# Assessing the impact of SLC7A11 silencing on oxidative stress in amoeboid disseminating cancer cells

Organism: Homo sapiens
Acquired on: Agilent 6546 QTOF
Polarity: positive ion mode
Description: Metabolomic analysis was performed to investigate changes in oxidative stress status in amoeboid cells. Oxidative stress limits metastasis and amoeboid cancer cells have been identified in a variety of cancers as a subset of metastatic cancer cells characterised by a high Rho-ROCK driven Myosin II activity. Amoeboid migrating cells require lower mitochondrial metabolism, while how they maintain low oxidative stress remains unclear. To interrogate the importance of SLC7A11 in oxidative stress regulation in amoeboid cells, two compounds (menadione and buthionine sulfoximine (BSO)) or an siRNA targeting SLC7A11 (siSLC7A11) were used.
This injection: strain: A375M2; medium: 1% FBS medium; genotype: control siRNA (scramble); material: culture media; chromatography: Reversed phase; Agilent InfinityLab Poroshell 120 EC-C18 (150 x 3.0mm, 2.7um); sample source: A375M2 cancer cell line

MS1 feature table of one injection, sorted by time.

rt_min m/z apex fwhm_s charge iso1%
16.38 340.354 1.3e4 5 - -
16.38 348.323 7.0e3 5 - -
16.40 351.294 5.4e3 6 - -
16.41 265.102 2.5e4 7 1 17
16.41 329.313 1.4e4 6 1 34
16.41 268.261 7.8e3 6 - -
16.45 339.151 2.5e4 7 1 20
16.45 277.177 1.8e4 7 1 32
16.45 262.141 9.9e3 5 - -
16.46 342.370 9.4e3 5 - -
16.50 1068.786 7.3e3 38 - -
16.51 555.366 1.1e4 24 - -
16.53 337.122 2.9e4 6 1 24
16.53 301.253 7.1e3 5 - -
16.55 409.143 6.6e3 14 - -
16.60 1053.790 5.4e3 35 - -
16.61 309.128 3.3e4 6 1 19
16.65 419.237 8.8e3 11 - -
16.66 342.370 1.2e4 6 1 25
16.66 489.299 8.4e3 12 1 32
16.66 393.206 5.4e3 57 - -
16.68 340.354 1.4e4 7 - -
16.68 555.394 7.8e3 26 - -
16.70 769.297 1.5e4 7 1 38
16.71 242.915 8.9e3 168 - -
16.73 447.122 6.4e3 6 - -
16.75 372.117 7.1e3 6 1 31
16.78 299.180 1.0e4 6 - -
16.81 340.355 1.7e4 5 1 29
16.81 519.252 6.5e3 5 1 39
16.83 619.194 5.5e3 8 - -
16.88 311.183 3.9e4 7 1 27
16.88 355.146 3.7e4 6 1 23
16.88 255.120 3.2e4 6 1 16
16.88 417.140 3.1e4 5 1 25
16.88 237.110 2.2e4 7 1 19
16.88 419.156 2.1e4 4 1 24
16.88 209.115 2.0e4 7 1 17
16.88 349.136 8.0e3 9 - -
16.88 293.067 6.3e3 7 - -
16.88 346.308 6.0e3 7 - -
16.90 349.131 7.2e3 8 1 31
16.90 1069.785 6.4e3 26 - -
16.90 219.136 6.3e3 7 - -
16.90 293.172 5.5e3 7 - -
16.91 403.196 1.3e4 9 1 27
16.91 220.933 1.2e4 232 - -
16.91 555.375 1.1e4 29 - -
16.91 621.412 6.9e3 10 1 29
16.91 917.595 5.6e3 7 1 47
16.93 419.168 9.8e3 8 1 28
16.93 290.282 7.5e3 6 - -
16.93 383.180 6.7e3 10 - -
16.95 342.370 1.4e4 6 1 35
16.95 515.278 1.3e4 22 1 34
16.96 297.287 5.7e3 6 - -
16.98 369.185 3.1e4 6 1 17
16.98 587.298 6.3e3 16 - -
17.00 340.354 2.1e4 5 1 25
17.00 374.323 2.0e4 5 1 25
17.01 340.371 5.7e3 9 - -
17.05 451.161 2.9e4 5 1 29
17.05 277.175 8.6e3 9 1 25
17.05 118.085 8.4e3 44 - -
17.06 365.311 2.0e4 6 1 32
17.06 449.145 1.2e4 5 1 32
17.06 393.306 1.1e4 7 1 29
17.06 879.708 6.4e3 6 1 59
17.06 343.328 6.1e3 6 - -
17.06 456.195 5.7e3 13 - -
17.08 371.324 1.4e4 7 1 32
17.08 268.261 8.5e3 7 1 20
17.11 242.282 3.8e4 8 1 18
17.11 569.378 6.6e3 11 - -
17.15 467.272 5.7e3 7 1 36
17.16 258.277 2.5e4 5 1 18
17.16 122.070 5.5e3 99 - -
17.18 373.159 1.6e4 6 1 31
17.18 513.262 6.7e3 14 1 37
17.23 319.055 1.7e4 9 1 21
17.25 507.195 1.1e4 8 1 33
17.25 315.154 7.3e3 7 - -
17.26 256.297 1.1e4 6 - -
17.28 342.370 2.5e4 5 1 23
17.28 286.878 6.2e3 130 - -
17.30 951.591 2.2e4 6 1 61
17.30 415.207 7.0e3 6 - -
17.30 867.365 5.8e3 4 - -
17.30 967.582 5.8e3 7 1 83
17.31 827.462 7.8e3 6 1 51
17.35 391.326 1.5e4 5 1 31
17.35 256.261 1.2e4 32 1 28
17.36 617.243 1.5e4 9 1 33
17.36 929.666 8.3e3 18 - -
17.36 359.144 7.5e3 6 - -
17.40 340.354 2.5e4 6 1 24
17.40 329.133 1.1e4 7 1 29
17.40 340.371 6.2e3 10 - -
17.41 555.374 1.6e4 10 - -
17.41 327.175 7.0e3 6 - -
